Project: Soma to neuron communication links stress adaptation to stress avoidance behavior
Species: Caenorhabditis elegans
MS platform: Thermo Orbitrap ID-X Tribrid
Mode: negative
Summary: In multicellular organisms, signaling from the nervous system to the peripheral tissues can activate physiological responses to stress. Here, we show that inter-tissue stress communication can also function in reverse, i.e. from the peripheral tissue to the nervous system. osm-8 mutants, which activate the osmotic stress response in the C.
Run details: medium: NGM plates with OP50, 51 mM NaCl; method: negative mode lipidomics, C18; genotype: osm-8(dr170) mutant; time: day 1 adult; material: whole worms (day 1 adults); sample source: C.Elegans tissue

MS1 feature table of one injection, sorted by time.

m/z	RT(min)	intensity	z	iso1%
778.502	7.15	7.6e4	-	-
756.517	7.15	6.4e4	-	-
299.006	7.15	5.4e4	-	-
288.292	7.15	4.0e4	-	-
717.471	7.18	4.3e4	-	-
731.465	7.20	1.3e5	1	46
767.486	7.20	1.0e5	1	48
930.546	7.20	5.8e4	-	-
523.276	7.20	3.6e4	-	-
383.353	7.23	2.0e5	1	29
423.384	7.23	1.0e5	-	-
503.213	7.23	9.9e4	-	-
517.229	7.23	7.2e4	-	-
469.244	7.23	3.8e4	-	-
397.332	7.25	2.2e5	1	22
507.366	7.25	1.2e5	-	-
289.998	7.25	3.7e4	-	-
793.501	7.28	1.3e5	-	-
1050.565	7.28	7.4e4	-	-
501.234	7.28	7.1e4	-	-
858.585	7.28	5.6e4	-	-
437.202	7.28	4.7e4	-	-
760.549	7.28	4.2e4	-	-
433.171	7.28	4.1e4	-	-
302.169	7.28	3.8e4	-	-
499.327	7.28	3.7e4	-	-
889.534	7.30	7.3e4	1	87
411.311	7.30	5.0e4	-	-
537.255	7.30	4.7e4	-	-
427.270	7.30	4.7e4	-	-
872.543	7.30	4.3e4	-	-
411.238	7.30	4.3e4	-	-
416.200	7.30	4.1e4	-	-
479.213	7.30	3.8e4	-	-
559.349	7.33	4.3e4	-	-
288.117	7.33	4.1e4	-	-
376.205	7.33	3.8e4	-	-
862.515	7.33	3.7e4	-	-
583.189	7.36	1.3e5	-	-
289.992	7.36	4.3e4	-	-
455.265	7.36	4.1e4	-	-
587.307	7.36	4.0e4	-	-
589.359	7.36	3.7e4	-	-
415.306	7.38	4.2e4	-	-
327.108	7.38	3.9e4	-	-
273.978	7.38	3.8e4	-	-
295.155	7.38	3.8e4	-	-
798.528	7.41	2.5e5	1	53
963.520	7.41	1.6e5	1	48
850.550	7.41	5.2e4	-	-
756.517	7.41	5.2e4	-	-
457.426	7.41	4.4e4	-	-
786.528	7.43	1.7e5	1	41
892.531	7.46	9.5e4	-	-
758.533	7.46	8.3e4	-	-
760.512	7.46	6.1e4	-	-
323.295	7.53	2.2e5	-	-
720.460	7.53	1.4e5	-	-
549.255	7.53	4.8e4	-	-
1000.550	7.53	4.6e4	-	-
863.562	7.56	1.8e5	-	-
918.546	7.56	1.5e5	-	-
740.545	7.56	8.4e4	-	-
743.486	7.56	7.0e4	-	-
607.297	7.58	4.0e4	-	-
457.317	7.58	3.7e4	-	-
757.480	7.61	7.9e4	-	-
563.307	7.61	5.2e4	-	-
839.518	7.61	4.9e4	-	-
483.332	7.61	4.8e4	-	-
513.307	7.61	4.1e4	-	-
392.200	7.61	4.0e4	-	-
477.197	7.61	3.8e4	-	-
874.559	7.64	2.0e5	1	64
919.550	7.64	8.1e4	-	-
317.977	7.64	4.1e4	-	-
425.218	7.64	3.7e4	-	-
889.534	7.66	9.1e4	1	57
910.580	7.66	7.9e4	-	-
375.238	7.66	7.5e4	-	-
519.317	7.66	6.3e4	-	-
337.236	7.66	5.9e4	-	-
872.543	7.66	5.2e4	1	70
405.249	7.66	4.5e4	-	-
607.333	7.66	3.9e4	-	-
439.379	7.66	3.9e4	-	-
489.197	7.66	3.6e4	-	-
405.176	7.69	1.6e5	-	-
1050.565	7.69	7.1e4	1	71
459.296	7.69	5.2e4	-	-
756.517	7.69	4.8e4	-	-
617.317	7.69	4.3e4	-	-
573.328	7.69	3.9e4	-	-
357.118	7.69	3.8e4	-	-
764.486	7.71	1.2e5	-	-
549.328	7.71	3.9e4	-	-
755.486	7.74	1.8e5	1	36
758.533	7.74	1.0e5	-	-
561.255	7.74	5.0e4	-	-
565.286	7.74	3.8e4	-	-
767.486	7.76	2.1e5	1	40
711.447	7.79	2.1e5	1	40
790.502	7.79	2.1e5	1	52
494.224	7.79	4.2e4	-	-
299.006	7.81	4.5e4	-	-
875.504	7.84	1.4e5	-	-
511.400	7.86	3.7e4	-	-
455.374	7.89	9.0e4	-	-
850.559	7.91	2.1e5	1	33
786.528	7.91	1.7e5	1	34
769.501	7.91	1.4e5	-	-
719.465	7.91	1.1e5	-	-
491.213	7.91	5.6e4	-	-
573.291	7.91	4.8e4	-	-
527.285	7.91	3.7e4	-	-
708.460	7.94	2.2e5	1	50
869.517	7.94	1.8e5	1	40
603.302	7.94	4.9e4	-	-
557.296	7.94	4.7e4	-	-
589.359	7.94	3.9e4	-	-
924.575	7.94	3.8e4	-	-
393.176	7.94	3.6e4	-	-
737.463	7.97	1.4e5	1	46
1026.565	7.97	9.6e4	1	66
473.202	7.97	5.6e4	-	-
371.134	7.97	5.1e4	-	-
331.212	7.97	4.8e4	-	-
397.259	7.97	4.3e4	-	-
399.311	7.97	4.0e4	-	-
537.488	7.97	3.7e4	-	-
603.338	7.97	3.6e4	-	-
489.306	7.97	3.6e4	-	-
781.501	7.99	1.0e5	-	-
865.534	7.99	1.0e5	1	48
425.327	7.99	9.3e4	-	-
848.544	7.99	9.0e4	-	-
323.150	7.99	5.9e4	-	-
448.227	7.99	5.0e4	-	-
288.117	7.99	5.0e4	-	-
409.332	7.99	4.8e4	-	-
577.323	7.99	4.7e4	-	-
427.342	7.99	4.6e4	-	-
483.332	7.99	4.6e4	-	-
253.181	7.99	4.3e4	-	-
297.097	7.99	4.0e4	-	-
490.274	7.99	3.8e4	-	-
497.384	7.99	3.7e4	-	-
467.337	7.99	3.6e4	-	-
387.238	8.02	8.1e4	-	-
874.558	8.02	8.0e4	-	-
374.190	8.02	7.7e4	-	-
561.327	8.02	5.6e4	-	-
478.237	8.02	5.2e4	-	-
838.515	8.02	4.9e4	-	-
409.295	8.02	4.8e4	-	-
696.460	8.02	4.7e4	-	-
483.369	8.02	4.6e4	-	-
485.311	8.02	4.6e4	-	-
471.296	8.02	4.4e4	-	-
543.317	8.02	4.0e4	-	-
389.254	8.02	3.9e4	-	-
483.296	8.02	3.8e4	-	-
416.022	8.02	3.7e4	-	-
571.312	8.02	3.6e4	-	-
485.275	8.04	6.4e4	-	-
281.103	8.04	5.5e4	-	-
405.249	8.04	5.1e4	-	-
551.307	8.04	4.7e4	-	-
401.290	8.04	4.6e4	-	-
461.311	8.04	4.3e4	-	-
446.247	8.04	4.1e4	-	-
353.306	8.04	4.1e4	-	-
587.307	8.04	3.9e4	-	-
372.174	8.04	3.8e4	-	-
441.176	8.04	3.8e4	-	-
545.333	8.04	3.8e4	-	-
507.478	8.07	1.0e5	-	-
547.276	8.07	8.9e4	-	-
427.306	8.07	7.2e4	-	-
261.171	8.07	5.2e4	-	-
559.275	8.07	5.1e4	-	-
455.337	8.07	4.9e4	-	-
469.353	8.07	4.9e4	-	-
543.281	8.07	4.6e4	-	-
459.187	8.07	4.3e4	-	-
302.169	8.07	4.3e4	-	-
476.258	8.07	4.2e4	-	-
513.343	8.07	4.1e4	-	-
439.306	8.07	3.9e4	-	-
403.233	8.09	1.5e5	-	-
487.218	8.09	7.7e4	-	-
397.295	8.09	5.7e4	-	-
810.527	8.09	5.2e4	-	-
827.518	8.09	5.0e4	-	-
575.270	8.09	5.0e4	-	-
513.270	8.09	4.7e4	-	-
883.532	8.09	4.4e4	-	-
254.220	8.09	4.3e4	-	-
286.138	8.09	4.0e4	-	-
339.217	8.09	3.9e4	-	-
